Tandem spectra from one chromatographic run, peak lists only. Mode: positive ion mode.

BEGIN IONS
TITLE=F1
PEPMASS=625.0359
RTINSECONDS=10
393.971 3
455.987 2
475.994 2
477.989 4
540.006 11
558.016 4
622.029 100
623.031 18
END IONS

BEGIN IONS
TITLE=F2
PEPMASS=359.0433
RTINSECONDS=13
126.974 8
132.003 25
146.019 12
175.047 7
199.990 34
204.025 26
226.007 10
243.033 7
255.033 24
257.049 16
269.049 100
270.051 9
301.038 36
359.043 62
END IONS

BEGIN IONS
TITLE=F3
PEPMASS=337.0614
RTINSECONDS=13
96.922 12
132.004 39
138.052 13
146.019 29
175.045 23
178.009 18
203.077 37
204.025 73
217.055 12
233.052 19
247.063 15
261.045 11
279.056 65
337.062 100
END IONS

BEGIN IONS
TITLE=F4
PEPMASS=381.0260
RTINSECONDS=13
80.948 38
82.945 17
96.923 6
126.973 6
164.931 13
199.990 27
203.053 100
204.057 8
207.014 11
255.034 18
269.048 9
323.020 25
337.035 17
381.024 27
END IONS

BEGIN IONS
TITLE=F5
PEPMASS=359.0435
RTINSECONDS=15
132.004 28
146.019 12
189.061 9
199.992 42
204.024 26
226.006 13
255.033 26
257.049 18
269.049 100
270.052 8
287.058 8
301.038 40
315.054 12
359.043 63
END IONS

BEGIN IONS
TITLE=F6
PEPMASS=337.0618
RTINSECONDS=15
132.004 53
138.053 11
146.019 39
160.034 11
175.045 20
178.009 25
203.077 33
204.025 67
217.055 11
221.052 11
233.051 19
261.046 13
279.057 73
337.062 100
END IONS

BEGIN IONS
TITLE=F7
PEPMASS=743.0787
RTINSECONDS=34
210.050 14
622.041 5
644.010 100
645.010 12
646.020 7
705.992 5
END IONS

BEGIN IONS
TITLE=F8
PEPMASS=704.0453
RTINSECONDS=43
524.840 5
602.023 13
644.008 100
645.013 15
END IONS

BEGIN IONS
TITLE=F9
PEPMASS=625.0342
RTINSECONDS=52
393.971 3
455.988 2
475.995 2
477.990 4
540.007 12
558.016 3
622.029 100
623.031 18
END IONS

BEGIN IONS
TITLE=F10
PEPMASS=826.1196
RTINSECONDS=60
146.060 3
188.071 36
189.074 5
205.097 12
206.099 2
540.004 2
622.028 100
623.031 15
624.031 2
END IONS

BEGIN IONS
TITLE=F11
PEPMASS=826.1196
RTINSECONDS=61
188.071 31
189.074 4
205.097 13
622.029 100
623.032 14
624.034 2
END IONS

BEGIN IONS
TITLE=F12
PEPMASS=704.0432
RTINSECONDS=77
602.028 16
622.026 5
643.955 5
644.012 100
645.019 14
685.973 5
END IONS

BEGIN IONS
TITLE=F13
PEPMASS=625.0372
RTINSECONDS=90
393.971 2
455.988 2
475.993 2
477.990 5
540.006 11
558.017 4
622.029 100
623.032 19
END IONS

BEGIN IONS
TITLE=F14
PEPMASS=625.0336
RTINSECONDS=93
393.971 3
455.987 2
475.995 3
477.990 4
540.006 11
558.017 4
622.029 100
623.032 18
END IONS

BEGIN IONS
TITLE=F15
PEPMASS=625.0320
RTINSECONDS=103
393.971 2
455.988 2
475.994 2
477.988 4
540.007 11
558.016 3
622.029 100
623.032 18
END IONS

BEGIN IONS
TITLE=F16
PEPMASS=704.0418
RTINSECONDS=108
582.013 6
602.024 15
644.010 100
645.008 17
685.969 5
END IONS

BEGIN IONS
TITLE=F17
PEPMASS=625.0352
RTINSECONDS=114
393.971 2
455.987 2
475.996 2
477.989 4
540.006 11
558.016 4
622.028 100
623.031 18
END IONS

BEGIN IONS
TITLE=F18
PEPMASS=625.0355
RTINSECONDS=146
393.970 2
455.987 2
475.993 2
477.989 4
540.006 11
558.018 4
622.029 100
623.032 19
END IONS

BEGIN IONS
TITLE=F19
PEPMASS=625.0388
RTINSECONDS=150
393.971 2
455.989 2
475.994 3
477.989 5
540.006 12
558.017 4
622.029 100
623.032 18
END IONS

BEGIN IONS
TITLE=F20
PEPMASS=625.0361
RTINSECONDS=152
393.971 2
455.987 2
475.993 3
477.989 4
540.006 11
558.017 4
622.029 100
623.032 18
END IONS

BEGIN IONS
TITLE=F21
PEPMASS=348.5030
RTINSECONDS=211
214.111 5
227.119 25
228.101 7
245.130 8
255.113 28
256.109 6
259.144 7
273.123 100
274.121 19
287.139 14
288.122 5
315.134 34
316.138 10
329.153 11
END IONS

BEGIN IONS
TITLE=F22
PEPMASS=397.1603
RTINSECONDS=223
98.036 1
301.094 1
361.186 7
397.160 100
END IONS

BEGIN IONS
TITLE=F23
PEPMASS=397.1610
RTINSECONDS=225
361.181 7
397.160 100
END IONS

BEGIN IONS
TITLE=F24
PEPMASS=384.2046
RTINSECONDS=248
205.048 8
313.220 8
331.216 9
384.202 100
END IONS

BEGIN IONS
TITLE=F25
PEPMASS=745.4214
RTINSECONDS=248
534.883 2
705.987 3
745.418 100
END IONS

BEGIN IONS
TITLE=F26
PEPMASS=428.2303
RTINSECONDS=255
177.110 5
218.095 4
425.218 6
425.734 4
428.230 100
END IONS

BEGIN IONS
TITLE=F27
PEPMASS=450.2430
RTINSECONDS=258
89.059 2
144.079 3
196.092 2
207.053 2
243.081 2
277.096 2
447.240 7
447.738 6
448.241 3
450.243 100
END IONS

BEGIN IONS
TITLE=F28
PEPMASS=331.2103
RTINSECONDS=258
136.075 2
191.084 3
199.121 2
212.102 4
227.081 3
227.119 13
240.089 7
241.095 3
255.112 40
256.115 7
283.108 4
301.117 3
329.194 4
331.209 100
END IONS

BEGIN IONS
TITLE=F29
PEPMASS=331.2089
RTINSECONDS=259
210.091 3
212.095 5
227.081 5
227.119 16
239.081 4
240.089 9
241.098 4
255.113 45
256.115 6
268.086 5
283.108 2
301.118 5
329.196 4
331.209 100
END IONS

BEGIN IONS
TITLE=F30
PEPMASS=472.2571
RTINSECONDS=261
133.087 2
144.078 2
174.075 2
290.217 3
452.260 3
469.248 6
469.750 3
470.248 2
472.257 100
END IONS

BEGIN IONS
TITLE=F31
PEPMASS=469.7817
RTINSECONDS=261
277.094 74
452.271 100
END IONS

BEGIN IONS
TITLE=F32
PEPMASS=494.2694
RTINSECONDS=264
190.084 6
271.108 5
277.101 5
320.129 14
332.227 10
355.047 5
439.142 10
453.190 8
455.182 9
491.161 61
491.267 5
492.161 24
492.289 8
494.269 100
END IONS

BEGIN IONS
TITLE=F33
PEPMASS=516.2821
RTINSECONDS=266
133.088 4
177.113 2
255.135 2
333.065 5
349.026 2
385.055 2
513.269 6
513.773 2
516.284 100
END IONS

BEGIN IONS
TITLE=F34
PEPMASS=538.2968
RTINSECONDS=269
144.076 3
535.281 2
536.281 2
538.296 100
END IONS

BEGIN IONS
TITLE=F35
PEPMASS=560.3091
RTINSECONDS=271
133.086 4
387.213 8
560.310 100
END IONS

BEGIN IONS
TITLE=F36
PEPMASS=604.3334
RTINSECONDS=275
133.084 6
144.077 4
177.110 5
435.050 5
604.337 100
END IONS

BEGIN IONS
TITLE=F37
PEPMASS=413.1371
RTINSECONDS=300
135.121 6
142.938 100
144.937 5
145.102 5
155.085 5
157.101 10
183.118 5
197.134 9
198.137 6
209.080 5
213.165 8
253.193 15
254.201 7
271.208 6
END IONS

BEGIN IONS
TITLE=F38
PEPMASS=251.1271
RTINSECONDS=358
135.042 26
139.040 31
140.040 6
153.054 41
209.118 100
210.119 12
END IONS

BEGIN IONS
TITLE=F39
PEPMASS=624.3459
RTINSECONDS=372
255.211 17
256.214 3
273.221 4
393.971 3
449.253 3
455.987 3
475.994 3
477.989 5
540.006 13
558.017 4
622.029 100
END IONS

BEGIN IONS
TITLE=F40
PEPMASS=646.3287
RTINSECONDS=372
179.068 4
199.020 2
451.284 15
452.284 4
469.293 100
470.296 25
471.301 4
511.304 4
646.327 11
END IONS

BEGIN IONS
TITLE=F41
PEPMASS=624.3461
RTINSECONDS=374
255.211 9
393.971 3
455.988 3
475.994 3
477.989 5
540.007 13
558.016 4
622.029 100
END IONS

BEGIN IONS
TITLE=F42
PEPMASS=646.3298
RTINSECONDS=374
179.066 3
199.027 3
217.031 3
451.285 11
452.281 5
469.293 100
470.295 25
471.297 4
511.304 6
512.311 3
644.016 4
646.330 10
END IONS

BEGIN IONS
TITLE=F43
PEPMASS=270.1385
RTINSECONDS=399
116.986 9
121.103 9
135.080 11
156.176 12
158.190 100
159.193 9
END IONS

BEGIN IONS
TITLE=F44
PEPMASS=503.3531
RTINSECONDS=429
277.220 2
443.203 2
467.301 12
468.295 5
501.303 3
503.356 100
END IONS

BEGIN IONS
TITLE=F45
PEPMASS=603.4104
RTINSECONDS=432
371.162 5
489.268 11
603.407 100
END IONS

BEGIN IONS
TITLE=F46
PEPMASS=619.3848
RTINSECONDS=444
289.943 7
291.939 5
331.956 13
351.962 8
393.972 23
413.980 12
415.973 11
455.988 19
457.986 7
475.994 23
477.989 37
540.007 100
541.009 8
558.017 29
END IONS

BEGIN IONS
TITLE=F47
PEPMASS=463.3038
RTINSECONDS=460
147.116 4
165.092 100
166.094 16
343.223 6
345.238 28
379.177 5
463.303 98
END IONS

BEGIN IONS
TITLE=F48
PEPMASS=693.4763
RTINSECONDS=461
693.476 100
END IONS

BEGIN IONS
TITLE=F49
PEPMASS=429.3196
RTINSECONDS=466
111.082 2
133.100 2
215.071 2
311.293 10
312.294 2
325.206 2
339.226 2
355.214 2
371.191 4
375.327 2
429.319 100
END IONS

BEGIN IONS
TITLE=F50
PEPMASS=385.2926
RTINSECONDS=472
109.064 3
153.057 4
181.049 10
297.282 5
324.327 4
337.206 4
355.212 4
385.291 100
END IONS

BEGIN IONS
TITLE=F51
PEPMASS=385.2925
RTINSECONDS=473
95.086 5
109.066 10
181.050 12
199.056 4
324.321 4
337.201 5
343.221 3
355.217 6
385.293 100
END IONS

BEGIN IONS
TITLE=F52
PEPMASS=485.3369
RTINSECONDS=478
80.947 71
135.116 100
331.213 73
343.227 95
389.251 85
END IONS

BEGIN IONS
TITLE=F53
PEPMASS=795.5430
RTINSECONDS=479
309.135 3
343.224 5
793.504 4
795.545 100
END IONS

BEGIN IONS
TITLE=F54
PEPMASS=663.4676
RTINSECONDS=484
136.067 3
311.291 3
343.220 5
345.239 7
425.277 2
661.439 2
663.465 100
END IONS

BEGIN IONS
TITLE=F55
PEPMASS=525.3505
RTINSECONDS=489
343.226 4
361.234 4
522.601 5
523.599 3
525.349 100
END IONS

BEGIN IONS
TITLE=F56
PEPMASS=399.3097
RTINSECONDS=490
97.064 2
107.085 2
195.099 3
311.296 15
312.299 4
343.222 15
399.308 100
END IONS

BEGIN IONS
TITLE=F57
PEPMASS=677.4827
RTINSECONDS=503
354.182 2
677.482 100
END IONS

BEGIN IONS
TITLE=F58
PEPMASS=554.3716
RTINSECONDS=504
340.319 2
361.230 3
497.317 2
550.629 5
551.636 24
552.632 7
554.371 100
END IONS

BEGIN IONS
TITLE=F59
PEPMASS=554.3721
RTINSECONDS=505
195.096 2
201.114 2
209.081 2
375.243 2
447.295 2
550.633 2
551.632 21
551.864 2
552.632 7
554.373 100
END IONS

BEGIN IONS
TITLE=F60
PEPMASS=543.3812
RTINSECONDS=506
117.088 20
133.088 25
313.197 24
331.208 37
359.288 27
387.226 33
389.251 100
447.295 54
505.325 49
506.335 22
509.334 23
END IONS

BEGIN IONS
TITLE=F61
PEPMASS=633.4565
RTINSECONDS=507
283.267 8
353.268 14
354.274 5
519.262 10
577.340 7
633.458 100
END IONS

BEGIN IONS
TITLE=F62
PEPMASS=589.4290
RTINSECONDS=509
213.111 4
519.267 10
554.347 4
558.016 3
587.418 5
587.547 14
589.428 100
END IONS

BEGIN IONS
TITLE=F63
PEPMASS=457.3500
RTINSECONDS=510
197.079 2
343.222 10
457.352 100
END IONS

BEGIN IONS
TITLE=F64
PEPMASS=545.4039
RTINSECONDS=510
343.220 12
345.235 5
371.249 4
543.358 4
545.399 100
END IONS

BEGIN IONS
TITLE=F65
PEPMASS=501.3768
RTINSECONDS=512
95.085 6
109.067 5
498.286 8
499.291 5
499.340 5
501.377 100
END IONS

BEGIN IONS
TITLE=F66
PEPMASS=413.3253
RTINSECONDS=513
345.242 4
413.323 100
END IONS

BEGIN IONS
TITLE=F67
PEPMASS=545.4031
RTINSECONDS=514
123.043 5
181.083 2
295.157 2
345.242 2
371.165 2
487.288 2
494.002 2
503.149 2
507.308 3
511.329 2
543.396 4
545.404 100
END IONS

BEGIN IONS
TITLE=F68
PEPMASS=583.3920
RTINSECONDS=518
253.144 2
299.140 2
558.021 3
581.336 2
581.377 3
583.391 100
END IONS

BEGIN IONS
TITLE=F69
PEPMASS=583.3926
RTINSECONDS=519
80.948 2
558.022 2
581.367 1
583.393 100
END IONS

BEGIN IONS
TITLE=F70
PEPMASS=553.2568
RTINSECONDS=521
80.947 2
298.347 5
299.349 2
419.185 7
420.192 3
550.378 2
550.628 94
551.633 48
553.257 100
END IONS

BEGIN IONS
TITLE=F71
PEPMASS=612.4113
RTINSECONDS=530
213.112 4
251.094 5
279.234 4
283.264 12
609.339 10
610.354 7
610.577 4
612.413 100
END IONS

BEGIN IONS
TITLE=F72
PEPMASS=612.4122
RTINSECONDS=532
123.042 3
181.085 4
205.090 2
209.081 4
211.101 2
221.116 3
225.069 3
251.091 3
255.122 2
283.266 7
359.215 3
609.369 11
610.343 7
612.414 100
END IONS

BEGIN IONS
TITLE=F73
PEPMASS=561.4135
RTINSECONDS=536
123.042 5
137.058 4
195.098 4
237.110 3
281.174 5
283.192 5
337.238 4
339.250 12
340.257 3
559.131 12
559.319 3
559.417 36
559.518 5
561.413 100
END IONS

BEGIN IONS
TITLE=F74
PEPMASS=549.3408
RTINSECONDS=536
179.071 4
225.077 13
298.348 6
377.196 23
378.197 7
437.216 16
489.319 32
490.331 9
513.294 5
513.356 13
546.375 8
547.377 7
547.433 4
549.339 100
END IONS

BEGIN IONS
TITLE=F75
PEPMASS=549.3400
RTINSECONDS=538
123.039 11
207.065 13
223.065 11
225.043 9
298.348 29
355.069 13
377.192 34
437.218 12
489.315 18
490.323 12
513.290 15
513.352 26
546.386 10
549.342 100
END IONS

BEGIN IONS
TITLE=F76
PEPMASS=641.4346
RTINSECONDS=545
164.927 1
251.090 2
283.261 9
311.295 8
312.300 2
391.313 1
607.392 2
608.415 2
638.400 2
638.610 2
639.396 2
639.623 2
641.434 100
END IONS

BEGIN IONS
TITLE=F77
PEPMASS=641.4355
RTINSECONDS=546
80.949 2
123.042 3
175.132 2
183.066 1
209.078 2
255.120 1
267.119 1
283.266 5
311.298 6
607.400 2
638.398 1
638.607 2
639.602 1
641.435 100
END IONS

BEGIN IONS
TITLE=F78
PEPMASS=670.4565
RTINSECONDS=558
123.043 2
137.058 3
283.265 4
311.304 4
312.297 2
670.457 100
END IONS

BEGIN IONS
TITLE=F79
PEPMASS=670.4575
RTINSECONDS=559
283.266 1
293.183 1
311.295 2
312.295 2
329.165 1
369.197 1
447.293 2
505.341 1
563.381 1
670.456 100
END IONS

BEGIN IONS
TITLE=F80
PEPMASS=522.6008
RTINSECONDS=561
181.083 7
209.080 5
237.110 4
399.284 3
522.598 100
END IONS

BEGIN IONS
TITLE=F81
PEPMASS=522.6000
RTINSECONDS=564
123.114 4
151.150 3
270.311 5
293.133 4
522.599 100
END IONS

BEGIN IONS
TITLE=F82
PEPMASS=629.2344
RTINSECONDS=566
119.086 3
123.042 5
137.015 3
181.085 3
221.123 3
329.155 4
331.104 100
332.108 16
333.106 5
343.103 39
344.107 4
355.071 4
387.253 5
626.423 3
END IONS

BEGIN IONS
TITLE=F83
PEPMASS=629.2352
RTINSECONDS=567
123.041 4
184.893 3
197.078 5
331.104 100
332.107 15
343.104 35
344.109 5
351.188 2
END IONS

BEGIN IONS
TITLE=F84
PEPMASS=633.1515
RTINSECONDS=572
223.064 4
224.066 3
225.061 3
285.009 3
286.007 2
299.064 4
301.061 4
355.073 6
356.072 4
357.070 10
358.071 3
359.028 2
373.105 2
633.150 100
END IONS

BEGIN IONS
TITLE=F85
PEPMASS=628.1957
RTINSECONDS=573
223.064 52
224.066 11
225.045 17
267.000 12
281.053 21
285.012 28
299.061 36
331.101 20
341.021 10
355.070 100
356.072 39
357.068 17
359.031 15
371.101 19
END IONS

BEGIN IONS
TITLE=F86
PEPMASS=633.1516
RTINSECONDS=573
223.066 4
225.061 4
268.995 3
285.011 5
287.009 5
300.058 3
301.064 3
355.070 7
356.073 5
357.068 11
358.067 3
360.033 3
361.029 3
633.151 100
END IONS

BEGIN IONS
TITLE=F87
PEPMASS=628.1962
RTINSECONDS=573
223.065 56
224.064 15
225.045 26
267.001 23
281.052 21
285.010 33
299.062 33
331.104 35
343.104 16
355.071 100
356.072 37
357.072 16
359.028 20
429.091 14
END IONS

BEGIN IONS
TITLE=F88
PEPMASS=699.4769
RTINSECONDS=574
131.085 4
145.099 3
311.299 5
384.325 26
385.328 10
401.352 24
402.358 6
665.597 14
666.609 4
699.479 100
END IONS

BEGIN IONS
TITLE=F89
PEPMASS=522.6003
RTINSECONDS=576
121.098 3
123.042 3
123.117 3
233.115 3
282.286 3
291.164 3
519.394 4
522.598 100
END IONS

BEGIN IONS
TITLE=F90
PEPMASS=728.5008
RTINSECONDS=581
209.080 4
242.849 5
256.820 4
685.434 5
728.500 100
END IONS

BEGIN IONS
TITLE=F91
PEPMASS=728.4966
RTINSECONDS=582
447.292 2
728.496 100
END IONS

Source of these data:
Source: Homo sapiens
Instrument: maXis
Preparation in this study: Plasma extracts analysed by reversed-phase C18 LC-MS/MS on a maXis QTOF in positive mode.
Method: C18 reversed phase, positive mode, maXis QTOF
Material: blood plasma
Dataset: ONR - Human-Plasma - QTOF
